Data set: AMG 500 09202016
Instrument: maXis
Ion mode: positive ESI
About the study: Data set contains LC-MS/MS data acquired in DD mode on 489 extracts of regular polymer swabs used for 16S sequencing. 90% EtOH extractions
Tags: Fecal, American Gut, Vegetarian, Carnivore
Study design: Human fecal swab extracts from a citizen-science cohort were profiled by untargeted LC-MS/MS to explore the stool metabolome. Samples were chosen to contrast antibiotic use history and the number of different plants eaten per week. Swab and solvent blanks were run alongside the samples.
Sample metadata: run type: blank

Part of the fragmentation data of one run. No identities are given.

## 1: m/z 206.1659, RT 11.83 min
moz: [109.101, 149.099, 159.084, 163.116, 175.109, 191.144, 206.167]
RelativeIntensity: [7.8, 8.5, 5.4, 13.7, 8.3, 100.0, 56.1]

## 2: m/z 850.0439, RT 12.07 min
moz: [245.934, 675.977, 807.999, 808.997, 850.043]
RelativeIntensity: [8.4, 11.1, 100.0, 12.5, 9.8]

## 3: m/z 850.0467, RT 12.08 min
moz: [175.988, 245.936, 248.914, 675.982, 808.001, 809.001, 850.042]
RelativeIntensity: [6.4, 6.7, 4.1, 7.7, 100.0, 18.3, 16.1]

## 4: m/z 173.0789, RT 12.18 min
moz: [126.979, 130.069, 148.977, 156.105, 173.076]
RelativeIntensity: [15.8, 14.0, 9.7, 7.2, 100.0]

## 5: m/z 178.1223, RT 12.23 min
moz: [91.052, 119.040, 132.960, 178.125]
RelativeIntensity: [21.9, 10.9, 10.6, 100.0]

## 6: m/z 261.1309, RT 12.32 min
moz: [208.879, 231.894, 261.130]
RelativeIntensity: [10.3, 3.9, 100.0]

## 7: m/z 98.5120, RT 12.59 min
moz: [86.007, 87.004, 87.120, 88.005, 88.023, 90.917, 90.952, 95.012, 96.010]
RelativeIntensity: [20.0, 100.0, 9.6, 6.3, 6.3, 4.1, 6.0, 6.3, 79.1]

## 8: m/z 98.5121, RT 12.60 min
moz: [86.005, 87.004, 90.949, 95.013, 96.009]
RelativeIntensity: [4.2, 72.2, 9.1, 8.4, 100.0]

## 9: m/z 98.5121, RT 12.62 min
moz: [87.003, 95.011, 96.010, 96.055, 96.104]
RelativeIntensity: [35.2, 17.2, 100.0, 4.9, 5.8]

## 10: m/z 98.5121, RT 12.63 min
moz: [86.007, 87.005, 90.949, 96.009]
RelativeIntensity: [4.6, 74.9, 12.8, 100.0]

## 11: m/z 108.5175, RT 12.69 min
moz: [74.935, 78.001, 86.007, 87.004, 92.941, 94.012, 94.126, 95.012, 96.010, 97.008, 98.015, 99.947, 106.014]
RelativeIntensity: [18.1, 37.2, 42.2, 100.0, 18.1, 35.7, 11.1, 95.0, 70.4, 13.6, 29.2, 15.1, 12.6]

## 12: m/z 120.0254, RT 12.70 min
moz: [78.928, 91.956, 94.947, 97.949, 98.009, 99.006, 100.944, 106.936, 109.019, 110.977, 112.898, 113.959, 114.020, 115.963]
RelativeIntensity: [42.9, 50.8, 38.1, 52.4, 98.4, 74.6, 44.4, 38.1, 57.1, 55.6, 82.5, 63.5, 100.0, 87.3]

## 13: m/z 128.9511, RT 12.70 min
moz: [90.946, 109.970, 113.938, 113.961, 114.973, 117.975, 118.943, 118.967, 119.944, 122.962, 128.955]
RelativeIntensity: [14.1, 9.1, 17.3, 9.5, 20.5, 30.9, 5.5, 100.0, 14.1, 16.4, 66.4]

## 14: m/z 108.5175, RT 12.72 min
moz: [77.000, 86.006, 87.004, 87.034, 87.066, 88.003, 88.024, 89.949, 95.012, 96.010, 97.009, 98.014, 100.011, 104.017, 105.035, 106.016, 107.011]
RelativeIntensity: [17.5, 53.7, 27.6, 10.7, 9.2, 22.1, 15.6, 10.1, 100.0, 88.0, 87.7, 62.9, 10.1, 30.4, 10.4, 59.8, 11.7]

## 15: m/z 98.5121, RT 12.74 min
moz: [86.005, 87.005, 88.006, 88.023, 95.012, 96.009, 97.010]
RelativeIntensity: [5.6, 61.5, 14.9, 4.7, 5.0, 100.0, 70.9]

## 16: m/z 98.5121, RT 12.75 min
moz: [79.001, 86.007, 87.004, 88.005, 90.947, 95.013, 96.009, 97.010]
RelativeIntensity: [4.9, 5.6, 81.7, 20.0, 4.4, 8.0, 100.0, 98.4]

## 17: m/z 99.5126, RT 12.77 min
moz: [87.005, 88.004, 96.010, 97.009, 98.008]
RelativeIntensity: [33.4, 14.5, 40.8, 100.0, 15.5]

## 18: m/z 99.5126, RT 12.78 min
moz: [87.004, 88.004, 96.010, 97.010, 98.006]
RelativeIntensity: [28.0, 18.8, 35.8, 100.0, 9.6]

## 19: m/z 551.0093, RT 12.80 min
moz: [95.010, 115.963, 117.959, 133.972, 135.970, 151.982, 247.932, 360.862, 424.987, 471.985, 480.991, 526.987, 527.990, 528.993, 536.994, 537.502, 537.997, 545.957]
RelativeIntensity: [33.6, 86.4, 17.1, 70.0, 13.6, 45.5, 48.2, 15.8, 13.8, 18.4, 58.9, 21.6, 36.7, 19.6, 100.0, 21.1, 58.9, 18.7]

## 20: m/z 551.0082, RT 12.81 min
moz: [115.963, 117.961, 133.970, 151.981, 246.921, 247.933, 256.960, 299.919, 319.939, 471.989, 480.988, 481.498, 491.461, 526.986, 527.993, 528.988, 536.998, 537.490]
RelativeIntensity: [61.0, 17.2, 66.9, 24.6, 14.6, 46.6, 15.9, 16.7, 17.2, 42.2, 60.0, 16.5, 15.3, 39.6, 63.8, 24.8, 100.0, 20.6]

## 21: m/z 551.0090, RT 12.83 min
moz: [95.010, 115.962, 116.958, 117.960, 131.973, 133.974, 151.981, 185.954, 247.932, 290.831, 453.933, 471.993, 482.000, 482.481, 526.999, 527.996, 537.002, 537.998]
RelativeIntensity: [42.2, 100.0, 26.9, 42.5, 29.9, 83.4, 68.1, 24.3, 91.7, 21.6, 20.3, 22.3, 29.9, 26.2, 67.1, 31.6, 47.9, 26.2]
